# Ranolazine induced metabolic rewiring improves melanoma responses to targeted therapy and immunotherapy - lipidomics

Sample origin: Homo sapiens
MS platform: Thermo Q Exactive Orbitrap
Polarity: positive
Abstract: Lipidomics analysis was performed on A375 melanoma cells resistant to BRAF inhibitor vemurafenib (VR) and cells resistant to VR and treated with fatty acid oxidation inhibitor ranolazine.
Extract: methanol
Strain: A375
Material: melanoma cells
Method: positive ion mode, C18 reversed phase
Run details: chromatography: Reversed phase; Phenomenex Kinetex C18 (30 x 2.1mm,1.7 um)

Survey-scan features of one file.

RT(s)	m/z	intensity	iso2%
98	554.177	2.2e4	-
98	369.264	2.2e4	-
98	157.123	2.1e4	-
98	557.345	2.0e4	-
99	257.175	2.4e5	-
99	243.160	1.8e5	-
99	259.155	5.5e4	-
99	371.280	5.0e4	-
99	202.181	2.5e4	-
99	561.377	2.3e4	-
99	390.213	2.1e4	-
99	474.344	2.0e4	-
100	229.144	1.5e5	-
100	412.391	1.3e5	-
100	526.432	7.4e4	-
100	570.458	6.1e4	-
100	510.357	5.2e4	-
100	245.139	5.0e4	-
100	161.133	2.6e4	-
100	215.165	2.6e4	-
100	416.301	2.3e4	-
101	336.327	3.3e5	-
101	482.406	9.3e4	-
101	438.380	8.5e4	-
101	506.362	7.0e4	-
101	360.363	5.0e4	-
101	488.323	2.3e4	-
101	228.196	2.2e4	-
103	210.113	2.2e4	-
104	352.322	8.6e4	-
104	410.375	7.8e4	-
104	251.047	5.6e4	-
104	494.362	3.1e4	-
104	250.087	3.1e4	-
104	358.223	2.4e4	-
104	226.144	2.2e4	-
104	267.196	2.1e4	-
104	476.360	2.1e4	-
105	485.291	1.7e5	-
105	502.318	8.6e4	-
